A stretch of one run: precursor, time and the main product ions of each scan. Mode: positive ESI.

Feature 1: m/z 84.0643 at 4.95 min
mz,intensity
56.0502,100
66.0175,4

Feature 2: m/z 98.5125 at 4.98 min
mz,intensity
56.9655,100

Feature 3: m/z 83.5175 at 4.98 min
mz,intensity
56.0502,100
71.6242,41
80.7564,25
58.6616,25
76.1804,23
61.5333,23
76.3630,23

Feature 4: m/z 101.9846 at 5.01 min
mz,intensity
56.9655,100
79.0184,54
88.0236,20
70.0131,15

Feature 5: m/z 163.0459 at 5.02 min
mz,intensity
140.0298,100
163.0458,60
139.9822,20
116.9663,10
80.9455,8
138.0343,7
105.0337,7
122.0192,6
84.9602,4

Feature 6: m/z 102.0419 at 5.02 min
mz,intensity
56.9655,100
79.0184,51
88.0236,22
70.0131,13

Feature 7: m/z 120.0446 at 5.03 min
mz,intensity
102.0917,100
120.0447,12
85.0267,6

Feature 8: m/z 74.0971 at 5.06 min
mz,intensity
74.0970,100
56.0502,25
57.0343,10
57.0706,1
72.4101,1

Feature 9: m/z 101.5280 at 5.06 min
mz,intensity
56.9655,100
79.0183,52
88.0235,17
70.0131,16

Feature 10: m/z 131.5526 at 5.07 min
mz,intensity
122.0193,100
99.0036,50
86.0968,35
97.0079,10
80.9932,5
78.9976,4
104.0086,4

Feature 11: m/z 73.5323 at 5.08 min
mz,intensity
56.0503,100
57.0342,22
55.0549,21
61.8555,8

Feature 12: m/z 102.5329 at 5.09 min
mz,intensity
56.9655,100
79.0184,42
88.0235,18
70.0132,11

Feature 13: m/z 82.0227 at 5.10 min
mz,intensity
56.9655,100
70.0623,19
79.0185,8
70.0664,8
70.0133,3

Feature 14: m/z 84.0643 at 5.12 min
mz,intensity
56.0502,100

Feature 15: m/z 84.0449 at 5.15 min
mz,intensity
84.0448,100
56.0502,17

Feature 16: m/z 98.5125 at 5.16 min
mz,intensity
56.9655,100

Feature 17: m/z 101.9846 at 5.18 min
mz,intensity
56.9655,100
79.0184,43
88.0235,19
70.0131,13

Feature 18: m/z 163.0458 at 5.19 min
mz,intensity
140.0297,100
163.0457,54
139.9820,20
116.9663,9
122.0190,8
105.0337,7
138.0338,7
80.9454,5
84.9600,5

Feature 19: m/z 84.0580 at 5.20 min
mz,intensity
84.0559,100
56.0502,68

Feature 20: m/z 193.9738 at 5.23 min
mz,intensity
135.0440,100
58.0658,25
107.0494,18

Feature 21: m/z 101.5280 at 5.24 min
mz,intensity
56.9655,100
79.0183,49
88.0235,17
70.0131,16

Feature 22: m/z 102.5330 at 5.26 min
mz,intensity
56.9655,100
79.0183,31
88.0236,17
70.0130,10

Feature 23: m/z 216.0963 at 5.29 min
mz,intensity
57.0706,100
56.9655,14
165.0490,11
84.9602,5
193.0179,5
216.0982,4
211.0270,4

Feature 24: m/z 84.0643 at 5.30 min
mz,intensity
56.0502,100
71.0460,14
57.0452,5
71.0426,5
59.9578,4

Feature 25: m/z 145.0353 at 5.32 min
mz,intensity
122.0194,100
145.0351,16
97.0079,10
121.9663,7
78.9975,6
60.9872,4
104.0088,3

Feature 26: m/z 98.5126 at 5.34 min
mz,intensity
56.9655,100

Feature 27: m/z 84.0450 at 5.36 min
mz,intensity
84.0449,100
56.0502,22

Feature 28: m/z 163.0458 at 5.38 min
mz,intensity
140.0298,100
163.0458,61
139.9821,19
105.0338,10
116.9664,10
122.0193,8
138.0340,6
80.9457,6
84.9603,4

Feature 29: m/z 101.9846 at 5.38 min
mz,intensity
56.9655,100
79.0184,48
88.0236,24
70.0132,13

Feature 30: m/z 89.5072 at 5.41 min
mz,intensity
72.0814,100
61.0292,11
72.0448,9
57.0579,6

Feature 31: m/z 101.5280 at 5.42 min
mz,intensity
56.9655,100
79.0183,49
88.0235,16
70.0131,15

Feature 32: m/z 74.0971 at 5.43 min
mz,intensity
74.0969,100
56.0502,19
57.0342,8
57.0706,1
72.4929,1

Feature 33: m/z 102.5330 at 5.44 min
mz,intensity
56.9655,100
79.0183,40
88.0236,20
70.0131,9

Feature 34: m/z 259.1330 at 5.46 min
mz,intensity
227.1113,100
236.1167,56
219.1741,54
145.0173,43
57.0706,30
218.1054,29
193.0380,25
163.0275,14
203.1429,11
211.0484,10
56.9654,10
259.1317,10
124.9910,9
127.0063,8
143.0014,7
239.1214,7
216.0539,6
205.1223,6
206.1063,6
175.0274,3

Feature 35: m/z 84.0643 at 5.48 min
mz,intensity
56.0502,100
71.0430,10
71.0464,4

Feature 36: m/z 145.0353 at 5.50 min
mz,intensity
122.0193,100
145.0350,16
97.0079,11
78.9975,7
121.9662,7
60.9872,4
104.0087,4
62.9297,3

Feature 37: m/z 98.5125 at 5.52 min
mz,intensity
56.9655,100

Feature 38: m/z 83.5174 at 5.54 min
mz,intensity
56.0502,100
55.2124,100
58.4467,92
53.7621,81

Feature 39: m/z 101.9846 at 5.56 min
mz,intensity
56.9655,100
79.0184,55
88.0235,21
70.0131,16

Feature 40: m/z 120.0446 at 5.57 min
mz,intensity
102.0916,100
120.0442,10
74.0607,6

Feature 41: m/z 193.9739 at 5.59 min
mz,intensity
135.0440,100
58.0658,25
107.0494,18
176.0700,3

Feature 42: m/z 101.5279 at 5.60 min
mz,intensity
56.9655,100
79.0183,50
88.0235,18
70.0131,16
59.0610,3

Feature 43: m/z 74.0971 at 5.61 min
mz,intensity
74.0970,100
56.0502,19
57.0343,7
71.8689,2
67.8389,1

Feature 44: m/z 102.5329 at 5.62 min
mz,intensity
56.9655,100
79.0184,36
88.0235,14
70.0132,11

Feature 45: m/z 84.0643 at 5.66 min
mz,intensity
56.0502,100
71.0752,9

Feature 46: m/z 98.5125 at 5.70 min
mz,intensity
56.9655,100

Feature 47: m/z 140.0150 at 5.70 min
mz,intensity
74.0969,100
56.9655,45
69.9020,24
116.9721,18
69.8980,7
114.0896,6
94.0656,3

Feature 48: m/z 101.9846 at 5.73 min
mz,intensity
56.9655,100
79.0184,57
88.0235,21
70.0131,16

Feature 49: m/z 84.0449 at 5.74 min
mz,intensity
84.0448,100
56.0502,17

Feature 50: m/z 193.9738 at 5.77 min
mz,intensity
135.0440,100
58.0658,26
107.0493,19

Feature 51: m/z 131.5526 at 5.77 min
mz,intensity
122.0193,100
99.0036,55
86.0968,44
97.0080,13
78.9976,7
80.9934,5
60.9871,5
104.0088,4
120.0237,3
69.0705,3

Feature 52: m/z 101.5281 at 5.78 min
mz,intensity
56.9655,100
79.0183,49
88.0235,17
70.0131,15
59.0610,4

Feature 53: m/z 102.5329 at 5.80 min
mz,intensity
56.9655,100
79.0184,39
88.0236,15
70.0132,8
70.0829,6

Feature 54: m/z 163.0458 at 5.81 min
mz,intensity
140.0297,100
163.0457,61
139.9822,18
105.0338,16
116.9661,7
122.0194,7
138.0340,6
80.9454,6
84.9600,5

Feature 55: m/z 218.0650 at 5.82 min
mz,intensity
105.0337,100
197.0120,36
56.9655,13
215.0222,10
95.0494,9
179.0015,8
53.0393,4

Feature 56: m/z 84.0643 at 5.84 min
mz,intensity
56.0502,100
70.9740,18

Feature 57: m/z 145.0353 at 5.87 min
mz,intensity
122.0193,100
145.0352,19
97.0079,13
121.9662,10
78.9975,6
62.9298,4
104.0089,4
60.9871,4

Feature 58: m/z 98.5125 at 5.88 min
mz,intensity
56.9655,100

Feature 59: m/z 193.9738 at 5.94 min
mz,intensity
135.0440,100
58.0658,25
107.0493,20
56.9653,4

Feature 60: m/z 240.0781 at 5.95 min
mz,intensity
105.0337,100
197.0120,30
208.0566,13
56.9655,12
95.0495,10
179.0012,8
215.0224,7
163.0276,6
106.0371,5
220.0278,4
53.0393,4

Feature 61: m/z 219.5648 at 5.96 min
mz,intensity
105.0337,100
197.0120,27
56.9655,14
95.0495,10
179.0013,8
215.0222,8
163.0277,7
106.0371,6
53.0393,5

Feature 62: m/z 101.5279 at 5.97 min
mz,intensity
56.9655,100
79.0183,48
88.0235,18
70.0131,15
59.0610,4

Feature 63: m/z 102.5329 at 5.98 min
mz,intensity
56.9655,100
79.0184,37
88.0235,18
70.0133,9

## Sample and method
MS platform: Q Exactive Plus
Run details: state: OK; method: C18 reverse phase, positive mode, Q Exactive Plus; material: backyard soil; setting: city; extract: methanol/dichloromethane/ethyl acetate/acetonitrile 1:1:1:1
Project: Universtiy of Oklahoma USA soils 2019
Repository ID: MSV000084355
